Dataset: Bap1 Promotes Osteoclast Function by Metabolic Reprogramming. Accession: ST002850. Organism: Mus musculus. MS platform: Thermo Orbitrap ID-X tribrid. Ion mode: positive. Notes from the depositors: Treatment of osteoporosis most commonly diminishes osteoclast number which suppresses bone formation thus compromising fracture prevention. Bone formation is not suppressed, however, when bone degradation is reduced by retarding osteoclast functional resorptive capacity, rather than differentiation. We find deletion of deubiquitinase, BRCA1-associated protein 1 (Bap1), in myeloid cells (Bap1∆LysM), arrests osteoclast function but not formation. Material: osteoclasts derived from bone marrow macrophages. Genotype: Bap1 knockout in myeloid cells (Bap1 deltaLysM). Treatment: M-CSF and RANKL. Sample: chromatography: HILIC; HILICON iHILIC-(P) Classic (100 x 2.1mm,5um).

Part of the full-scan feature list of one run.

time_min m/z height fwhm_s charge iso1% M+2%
10.06 442.870 6.7e3 31 - - -
10.06 142.098 5.9e3 35 - - -
10.06 162.128 5.5e3 96 - - -
10.06 141.102 4.9e3 198 - - -
10.06 157.097 3.9e3 86 - - -
10.06 478.848 3.8e3 46 - - -
10.06 220.133 3.2e3 35 - - -
10.06 229.199 3.1e3 37 - - -
10.06 794.754 3.0e3 23 - - -
10.06 277.927 2.8e3 12 - - -
10.06 324.908 2.7e3 10 - - -
10.06 175.071 2.5e3 12 - - -
10.10 246.181 9.7e4 12 1 10 -
10.10 102.128 8.1e4 12 - - -
10.10 132.077 6.1e4 10 - - -
10.10 440.863 8.4e3 67 - - -
10.10 258.156 7.8e3 21 - - -
10.10 138.055 3.7e3 42 - - -
10.10 155.107 3.4e3 42 - - -
10.10 261.949 3.3e3 14 - - -
10.10 462.845 3.3e3 10 - - -
10.13 709.791 4.3e3 19 - - -
10.13 438.898 3.7e3 69 - - -
10.13 89.060 3.4e3 41 - - -
10.13 181.097 3.2e3 17 - - -
10.13 168.102 3.2e3 31 - - -
10.13 193.134 3.1e3 56 - - -
10.16 456.853 2.9e3 19 - - -
10.19 102.128 7.3e4 15 - - -
10.19 124.087 6.1e4 23 - - -
10.19 100.024 6.0e3 21 - - -
10.19 127.061 4.5e3 60 - - -
10.19 135.092 3.9e3 41 - - -
10.19 390.891 3.7e3 10 - - -
10.19 113.082 3.5e3 65 - - -
10.19 171.102 2.9e3 23 - - -
10.19 538.816 2.7e3 14 - - -
10.19 187.108 2.7e3 12 - - -
10.23 252.940 5.8e3 67 - - -
10.23 140.071 3.9e3 73 - - -
10.26 609.861 4.5e3 10 - - -
10.26 115.088 4.3e3 14 - - -
10.26 140.107 3.4e3 33 - - -
10.26 239.164 3.0e3 12 - - -
10.26 87.044 2.3e3 17 - - -
10.29 262.888 1.1e5 12 - - -
10.29 433.897 6.5e4 12 - - -
10.29 438.853 4.4e4 12 - - -
10.29 284.870 3.0e4 14 - - -
10.29 460.834 2.1e4 14 - - -
10.29 614.816 1.9e4 12 - - -
10.29 592.834 1.8e4 14 - - -
10.29 514.858 1.6e4 8 - - -
10.29 259.937 1.3e4 12 - - -
10.29 274.959 1.3e4 12 - - -
10.29 636.799 1.3e4 12 - - -
10.29 673.796 1.1e4 8 - - -
10.29 482.816 9.7e3 12 - - -
10.29 306.852 9.3e3 10 - - -
10.29 695.778 8.3e3 8 - - -
10.29 519.814 8.1e3 8 - - -
10.29 497.832 6.4e3 8 - - -
10.29 279.915 5.4e3 12 - - -
10.29 278.862 5.2e3 12 - - -
10.29 480.808 5.1e3 10 - - -
10.29 658.781 4.5e3 10 - - -
10.29 502.789 4.4e3 10 - - -
10.29 160.087 4.2e3 90 - - -
10.29 660.743 4.1e3 12 - - -
10.29 455.879 3.8e3 10 - - -
10.29 137.107 3.7e3 56 - - -
10.29 139.123 3.3e3 54 - - -
10.29 172.097 3.1e3 31 - - -
10.29 124.050 2.6e3 21 - - -
10.29 89.035 2.4e3 17 - - -
10.29 167.093 2.3e3 25 - - -
10.32 325.161 3.9e4 14 1 12 -
10.32 475.854 7.4e3 17 - - -
10.32 790.780 6.2e3 12 - - -
10.32 655.788 5.0e3 8 - - -
10.32 487.213 3.6e3 10 - - -
10.32 213.149 3.0e3 31 - - -
10.35 147.113 4.5e4 6 - - -
10.35 130.086 1.9e4 8 - - -
10.35 604.384 1.7e4 8 1 41 -
10.35 258.978 3.4e3 56 - - -
10.35 172.133 3.3e3 31 - - -
10.35 122.060 3.0e3 35 - - -
10.35 254.175 2.2e3 10 - - -
10.39 197.137 2.6e3 21 - - -
10.39 224.164 2.6e3 23 - - -
10.39 82.065 2.4e3 15 - - -
10.39 150.055 2.3e3 13 - - -
10.39 280.945 2.0e3 19 - - -
10.42 136.062 5.6e4 52 - - -
10.42 244.140 1.1e4 14 - - -
10.42 112.039 3.5e3 44 - - -
10.42 162.112 3.2e3 60 - - -
10.42 220.118 2.8e3 13 - - -
10.45 130.086 8.4e4 12 1 6 -
